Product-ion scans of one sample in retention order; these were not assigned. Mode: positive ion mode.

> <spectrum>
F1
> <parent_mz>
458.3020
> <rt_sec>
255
#mz, intensity
98.0952, 4
124.0743, 4
276.1655, 4
277.1689, 3
333.2176, 5
355.2847, 5
376.9340, 3
396.2946, 5
397.2500, 3
414.3000, 100
415.2563, 5
415.3050, 29
416.3050, 10
$$$$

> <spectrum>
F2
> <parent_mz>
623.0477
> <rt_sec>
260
#mz, intensity
289.9428, 6
331.9527, 8
351.9603, 9
353.9572, 5
393.9688, 14
395.9687, 5
413.9763, 9
415.9729, 12
455.9868, 17
457.9854, 7
475.9950, 20
477.9900, 44
540.0052, 100
541.0096, 14
558.0179, 29
$$$$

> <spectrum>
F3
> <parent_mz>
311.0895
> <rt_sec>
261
#mz, intensity
65.0395, 7
67.0297, 2
82.0306, 2
92.0500, 42
93.0562, 3
99.0564, 4
108.0447, 57
109.0481, 3
110.0605, 4
124.0504, 3
126.0647, 2
127.0515, 3
140.0461, 2
141.0539, 9
154.0623, 15
155.0698, 6
156.0123, 20
156.0775, 100
157.0502, 3
157.0805, 7
172.0516, 2
173.0594, 12
174.0597, 2
230.0791, 5
245.1052, 5
$$$$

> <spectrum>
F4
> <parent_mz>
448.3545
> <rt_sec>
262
#mz, intensity
100.0738, 2
128.0708, 17
140.1086, 3
156.1015, 3
161.1319, 5
256.2157, 3
271.2078, 3
273.2196, 6
274.2276, 2
428.3144, 19
429.3191, 7
430.3314, 100
431.3338, 32
432.3405, 5
$$$$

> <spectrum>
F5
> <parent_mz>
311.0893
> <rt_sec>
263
#mz, intensity
65.0397, 3
80.0504, 3
81.0469, 2
92.0502, 34
93.0566, 2
99.0590, 3
108.0452, 61
109.0497, 4
110.0608, 4
125.0581, 3
126.0666, 4
127.0506, 7
139.0477, 2
141.0537, 9
154.0618, 17
155.0694, 7
156.0123, 27
156.0775, 100
157.0150, 2
157.0487, 4
157.0807, 5
173.0592, 16
174.0592, 2
218.0262, 4
230.0822, 8
245.1043, 4
$$$$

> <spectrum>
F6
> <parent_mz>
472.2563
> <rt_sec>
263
#mz, intensity
122.0602, 2
124.0769, 10
142.9365, 2
164.0776, 2
166.0844, 3
168.0647, 7
179.0934, 5
180.1034, 100
181.1053, 16
263.1391, 2
301.1593, 4
303.1653, 7
311.0834, 3
345.1440, 6
346.1516, 2
347.1591, 14
348.1587, 6
354.1787, 2
381.1172, 2
$$$$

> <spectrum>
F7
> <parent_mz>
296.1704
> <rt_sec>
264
#mz, intensity
79.0547, 13
81.0682, 11
83.0856, 13
96.0819, 30
106.0660, 18
110.0609, 50
121.0895, 17
123.0790, 8
124.0763, 100
125.0839, 52
126.0922, 15
136.0749, 22
164.0721, 50
170.0834, 10
180.1044, 16
184.1163, 12
193.1099, 10
205.9468, 8
209.0327, 10
211.1249, 17
212.1274, 9
225.1419, 11
226.1407, 9
269.1314, 8
270.1408, 11
271.1464, 19
282.1385, 13
283.1454, 12
284.1514, 19
285.1617, 63
286.1589, 22
$$$$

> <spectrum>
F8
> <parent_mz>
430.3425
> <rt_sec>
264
#mz, intensity
128.0701, 67
140.1102, 20
145.0996, 16
161.1329, 47
166.0896, 19
188.8722, 21
195.9585, 17
216.1829, 19
227.1203, 17
255.2105, 50
264.9418, 16
273.2239, 28
412.3216, 25
428.3151, 100
$$$$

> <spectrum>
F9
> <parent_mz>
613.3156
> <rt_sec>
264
#mz, intensity
90.9755, 4
120.0812, 4
166.0885, 7
180.1030, 4
202.0838, 18
237.1220, 4
279.1445, 7
281.1735, 4
313.1564, 10
315.1693, 6
321.1543, 19
322.1626, 4
323.1699, 4
325.1522, 12
326.1609, 4
327.1739, 4
343.1663, 12
344.1812, 8
365.1466, 100
366.1498, 39
367.1207, 4
367.1635, 16
440.0651, 4
446.2384, 4
469.2543, 8
474.1459, 4
489.2211, 7
490.2320, 43
491.2355, 26
492.2394, 14
506.2017, 7
519.5410, 4
524.2222, 7
531.1221, 4
569.3089, 4
610.3943, 5
$$$$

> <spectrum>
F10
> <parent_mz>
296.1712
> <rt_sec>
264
#mz, intensity
83.0869, 9
96.0816, 15
99.0651, 3
110.0605, 23
121.0945, 5
124.0762, 100
125.0828, 37
126.0922, 24
129.0710, 3
133.0491, 4
136.0759, 5
149.0195, 4
164.0717, 29
165.0738, 4
166.0850, 5
167.0375, 3
170.0815, 4
180.1066, 11
202.0642, 4
211.1247, 18
212.1291, 14
225.1397, 11
226.1461, 5
267.1482, 6
268.1349, 4
270.1346, 7
271.1453, 13
282.1324, 8
283.1482, 12
284.1450, 4
285.1602, 57
286.1613, 14
$$$$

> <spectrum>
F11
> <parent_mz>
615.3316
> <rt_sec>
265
#mz, intensity
188.0658, 3
190.0793, 3
202.0837, 18
279.1546, 4
281.1605, 3
307.1394, 3
313.1519, 16
314.1526, 3
315.1741, 6
321.1585, 10
325.1528, 23
326.1565, 8
327.1693, 4
343.1678, 5
344.1742, 12
365.1491, 100
366.1528, 32
367.1621, 15
368.1634, 3
370.1815, 3
374.2249, 2
446.2414, 6
447.2458, 5
468.2490, 6
489.2228, 5
490.2312, 58
491.2392, 35
492.2436, 15
493.2457, 4
506.1944, 3
507.2021, 4
572.3188, 3
592.3216, 3
593.3340, 6
594.3376, 5
613.2977, 63
$$$$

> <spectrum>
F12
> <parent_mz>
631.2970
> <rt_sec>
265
#mz, intensity
180.1082, 7
303.1731, 5
343.1634, 17
365.0831, 6
369.2457, 5
377.1699, 6
381.1129, 14
382.1127, 9
387.1333, 27
392.1032, 6
398.1373, 5
399.1227, 26
400.1311, 13
401.1313, 17
463.2023, 7
468.2326, 8
480.2221, 8
505.1851, 5
506.1985, 100
506.3975, 5
507.2007, 36
508.2071, 8
510.1935, 6
512.2125, 17
514.5229, 5
524.2056, 12
591.3149, 11
592.3593, 7
605.3023, 5
615.3157, 5
616.3282, 5
622.0309, 7
629.2651, 36
$$$$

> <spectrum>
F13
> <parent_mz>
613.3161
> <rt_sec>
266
#mz, intensity
146.0599, 2
181.1093, 3
202.0849, 12
279.1522, 3
313.1538, 13
314.1551, 3
315.1639, 3
321.1576, 7
322.1575, 3
325.1558, 13
326.1526, 4
327.1632, 4
343.1665, 16
344.1697, 9
365.1478, 100
366.1514, 25
367.1629, 7
381.1200, 2
399.1302, 3
401.1374, 2
446.2410, 7
447.2444, 3
466.2347, 4
467.2409, 3
490.2306, 45
491.2384, 26
492.2438, 17
493.2425, 3
506.1953, 5
524.2082, 4
569.3149, 4
570.3062, 5
571.3188, 4
591.3123, 6
592.3165, 4
593.3311, 5
$$$$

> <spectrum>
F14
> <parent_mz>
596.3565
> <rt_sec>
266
#mz, intensity
343.1660, 43
344.1730, 100
345.1763, 30
346.1790, 4
468.2494, 21
469.2558, 19
470.2631, 12
471.2675, 3
593.3325, 28
594.3369, 12
$$$$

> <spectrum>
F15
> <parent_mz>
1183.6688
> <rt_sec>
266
#mz, intensity
591.3181, 100
592.3214, 36
593.3321, 45
594.3354, 7
595.3497, 5
596.3571, 2
644.0076, 2
$$$$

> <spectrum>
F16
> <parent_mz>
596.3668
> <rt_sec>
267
#mz, intensity
343.1662, 42
344.1733, 100
345.1783, 45
346.1823, 8
468.2489, 16
469.2560, 16
470.2645, 42
471.2689, 11
472.2712, 2
593.3318, 23
594.3361, 12
$$$$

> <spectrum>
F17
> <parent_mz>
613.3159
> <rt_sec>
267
#mz, intensity
146.0560, 4
166.0914, 3
190.0827, 4
201.0803, 3
202.0857, 7
279.1444, 4
280.1509, 3
312.1250, 3
313.1504, 11
314.1576, 7
315.1694, 11
321.1618, 9
322.1666, 3
325.1525, 11
343.1705, 11
348.1356, 3
365.0877, 3
365.1483, 100
366.1536, 41
367.1590, 10
368.1677, 3
444.2325, 4
446.2468, 8
447.2470, 4
448.2564, 3
480.2020, 3
488.2003, 3
489.2228, 5
490.2313, 29
491.2420, 20
492.2484, 15
493.2472, 5
506.1948, 7
517.1740, 3
569.3223, 3
571.3372, 3
$$$$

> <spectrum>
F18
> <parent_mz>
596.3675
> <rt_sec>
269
#mz, intensity
126.0918, 3
166.0883, 4
285.1592, 2
303.1720, 2
343.1658, 41
344.1732, 100
345.1800, 82
346.1847, 15
468.2505, 15
469.2553, 15
470.2654, 99
471.2679, 28
472.2700, 4
593.3321, 21
594.3353, 9
$$$$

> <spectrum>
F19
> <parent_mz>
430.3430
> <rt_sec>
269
#mz, intensity
81.0343, 8
83.0887, 8
95.0890, 6
100.0738, 9
107.0876, 12
110.0616, 7
119.0855, 9
125.0838, 8
128.0712, 100
129.0722, 7
140.1066, 9
147.1154, 7
156.1079, 8
161.1354, 21
166.0859, 8
173.1347, 13
180.1055, 6
255.2107, 18
273.2231, 26
274.2321, 6
278.8789, 6
301.1517, 8
313.0095, 11
343.1691, 7
413.3611, 7
$$$$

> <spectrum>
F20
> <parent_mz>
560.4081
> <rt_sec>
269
#mz, intensity
180.1027, 100
188.9192, 49
206.0837, 44
324.1352, 54
342.0508, 50
357.1235, 46
558.2046, 48
$$$$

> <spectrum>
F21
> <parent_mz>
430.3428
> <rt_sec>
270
#mz, intensity
80.0503, 3
81.0361, 5
82.0647, 2
83.0505, 3
100.0770, 13
101.0775, 2
105.0698, 3
107.0869, 3
110.0604, 5
116.0715, 3
119.0868, 5
121.1013, 4
128.0710, 100
129.0736, 5
130.0851, 2
133.1030, 2
135.0850, 3
135.1171, 2
140.1078, 7
156.1031, 5
159.1169, 4
161.1331, 25
162.1373, 4
173.1335, 3
182.1162, 3
185.1376, 2
187.1470, 2
189.1619, 2
255.2112, 12
256.2203, 5
273.2240, 12
274.2279, 3
283.2446, 3
383.2974, 3
412.3162, 5
413.3184, 3
$$$$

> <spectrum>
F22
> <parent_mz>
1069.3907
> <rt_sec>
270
#mz, intensity
430.3311, 100
431.3398, 26
448.3432, 26
449.3536, 7
450.3606, 3
622.0399, 3
961.9233, 3
$$$$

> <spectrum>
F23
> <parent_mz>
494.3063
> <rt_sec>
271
#mz, intensity
396.3268, 43
397.3302, 9
398.3309, 2
414.3363, 100
415.3412, 33
416.3416, 4
$$$$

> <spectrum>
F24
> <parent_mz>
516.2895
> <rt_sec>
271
#mz, intensity
98.0932, 2
162.0951, 3
169.0996, 3
180.1075, 6
285.1296, 6
301.1438, 3
328.1346, 3
343.1663, 7
344.1670, 3
370.1581, 3
396.3277, 100
397.3344, 21
398.3363, 5
418.3218, 2
436.3177, 4
451.2369, 4
514.2562, 5
$$$$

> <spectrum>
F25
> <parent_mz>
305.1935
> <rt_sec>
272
#mz, intensity
120.0828, 25
121.0893, 17
130.8920, 2
134.0948, 2
154.9320, 6
162.0926, 11
172.9411, 3
180.1021, 100
181.1053, 12
182.1117, 3
196.9956, 3
197.1316, 3
$$$$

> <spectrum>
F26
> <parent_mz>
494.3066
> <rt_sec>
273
#mz, intensity
396.3267, 53
397.3313, 16
398.3268, 2
411.2227, 2
414.3376, 100
415.3410, 35
416.3449, 3
429.2329, 2
$$$$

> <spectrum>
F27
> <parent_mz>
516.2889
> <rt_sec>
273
#mz, intensity
98.0976, 3
343.1635, 3
368.3435, 2
396.3265, 100
397.3296, 35
398.3331, 7
418.3062, 3
$$$$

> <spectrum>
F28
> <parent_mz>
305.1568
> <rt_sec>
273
#mz, intensity
81.0721, 3
124.0743, 4
127.0379, 2
136.9225, 4
154.9327, 5
172.9420, 7
180.1033, 100
181.1053, 13
190.9561, 5
194.9417, 3
224.1355, 2
305.1569, 8
$$$$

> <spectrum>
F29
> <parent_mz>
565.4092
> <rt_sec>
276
#mz, intensity
175.1179, 58
198.1306, 50
250.0215, 50
390.2579, 68
494.3416, 90
547.3886, 100
563.3574, 96
$$$$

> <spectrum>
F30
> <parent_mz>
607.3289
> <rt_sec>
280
#mz, intensity
180.1035, 100
181.1074, 16
259.1027, 9
301.1576, 16
303.1699, 55
306.9816, 5
317.1490, 14
330.1126, 5
347.1582, 5
357.1833, 7
358.1786, 5
360.2041, 5
412.3021, 5
429.2350, 5
464.2105, 6
482.2249, 12
592.3693, 5
$$$$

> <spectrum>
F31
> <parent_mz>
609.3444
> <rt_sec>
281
#mz, intensity
124.0776, 10
140.9644, 4
180.1027, 99
181.1052, 8
273.2212, 8
289.1537, 4
301.1519, 10
302.1647, 4
303.1705, 100
304.1731, 16
305.1725, 4
317.1436, 5
357.1858, 6
358.1835, 6
484.2520, 8
485.2515, 4
590.2990, 4
$$$$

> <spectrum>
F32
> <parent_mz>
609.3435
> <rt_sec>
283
#mz, intensity
124.0758, 4
180.1026, 100
181.1051, 8
182.0809, 4
301.1554, 4
303.1703, 57
304.1751, 11
305.1752, 3
317.1508, 5
347.1609, 3
350.9055, 2
357.1835, 4
358.1885, 6
359.1945, 3
440.0956, 2
484.2446, 9
485.2427, 3
486.2575, 3
592.4099, 2
$$$$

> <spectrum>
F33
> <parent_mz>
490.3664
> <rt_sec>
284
#mz, intensity
81.0708, 3
93.0713, 4
107.0868, 6
109.1026, 3
123.0811, 4
135.0811, 34
135.1171, 5
140.1064, 3
141.0562, 3
145.1044, 3
147.0809, 9
147.1174, 8
149.0962, 14
159.1176, 4
161.1325, 26
162.1363, 9
164.1061, 8
180.1034, 5
215.1791, 3
243.2078, 3
255.2097, 34
256.2173, 9
273.2228, 100
274.2220, 26
275.2261, 3
343.1661, 8
383.2917, 6
384.2927, 4
395.2927, 10
396.2973, 4
396.3235, 4
412.3231, 28
413.3242, 8
443.3191, 16
444.3206, 4
472.3450, 4
$$$$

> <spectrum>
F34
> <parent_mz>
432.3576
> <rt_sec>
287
#mz, intensity
84.0802, 6
100.9912, 3
108.0873, 3
112.0769, 31
113.0785, 3
124.1080, 3
133.1063, 3
145.1040, 3
149.0986, 3
151.1214, 3
161.1329, 6
166.0885, 3
207.0753, 3
207.1133, 5
208.1235, 2
255.2136, 15
273.2278, 3
292.9240, 3
310.0753, 4
343.1447, 3
349.8985, 3
394.2420, 3
414.3365, 100
415.3391, 38
416.3389, 4
430.3307, 15
$$$$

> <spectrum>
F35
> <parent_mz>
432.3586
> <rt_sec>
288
#mz, intensity
84.0818, 7
112.0762, 42
113.0787, 3
124.1136, 4
131.0857, 2
140.1065, 4
151.1243, 2
161.1332, 8
207.1128, 3
255.2149, 5
273.2217, 6
414.2835, 2
414.3361, 100
415.3418, 29
416.3448, 5
430.3253, 4
$$$$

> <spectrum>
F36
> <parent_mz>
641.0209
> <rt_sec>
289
#mz, intensity
166.0892, 75
425.1509, 46
519.2317, 48
602.0234, 100
$$$$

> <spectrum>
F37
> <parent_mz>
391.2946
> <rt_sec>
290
#mz, intensity
91.0553, 16
93.0701, 14
95.0861, 21
105.0709, 32
107.0865, 27
109.1025, 12
119.0868, 30
121.1015, 29
131.0878, 13
133.1019, 34
135.1179, 15
145.1029, 47
147.1175, 48
149.0948, 9
149.1341, 17
157.1011, 20
159.1163, 22
161.1320, 16
171.1155, 10
173.1346, 13
175.1138, 9
187.1479, 11
189.1283, 11
199.1479, 15
201.1657, 12
209.1321, 9
211.1486, 11
213.1623, 40
215.1822, 11
225.1651, 11
241.1979, 16
313.2154, 9
319.2408, 13
337.2503, 19
355.2640, 100
356.2649, 26
$$$$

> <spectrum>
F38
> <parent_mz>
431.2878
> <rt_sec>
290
#mz, intensity
112.0784, 31
124.1126, 4
140.1052, 3
145.1029, 7
147.1168, 10
157.1029, 4
159.1179, 7
161.1357, 11
162.1295, 5
173.1341, 5
180.1029, 6
182.1321, 4
223.1483, 4
247.1676, 4
254.2061, 4
255.2135, 6
273.2242, 15
274.2258, 4
355.2601, 9
393.2137, 4
395.2503, 3
411.2184, 6
412.2243, 7
414.3372, 100
415.3385, 44
429.2370, 10
$$$$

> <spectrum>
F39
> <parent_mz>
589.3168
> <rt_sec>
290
#mz, intensity
180.1014, 2
299.1417, 15
300.1413, 4
301.1541, 7
333.1839, 4
343.1666, 18
344.1726, 7
346.1913, 11
347.2003, 3
348.2084, 21
349.2135, 6
392.1989, 8
393.2024, 3
394.2117, 3
405.2124, 6
406.2127, 21
407.2244, 7
421.2358, 26
422.2386, 7
447.2214, 8
448.2156, 4
450.1979, 2
453.2579, 4
462.2004, 4
464.2187, 99
465.2242, 86
466.2336, 100
467.2365, 25
468.2415, 6
572.2843, 2
$$$$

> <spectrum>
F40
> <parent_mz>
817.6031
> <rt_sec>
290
#mz, intensity
207.1459, 2
338.2607, 2
355.2083, 2
355.2635, 100
356.2671, 36
357.2656, 4
373.2752, 67
374.2770, 22
375.2779, 3
391.2845, 13
392.2872, 4
$$$$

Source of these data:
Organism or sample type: Homo sapiens
Instrument: maXis
Preparation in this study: Fecal extracts analysed by C18 reversed-phase UHPLC coupled to a high-resolution Q-Exactive mass spectrometer.
Material: feces
Clinical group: Crohn's disease
Data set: IBD Severity Part 2 Human Samples
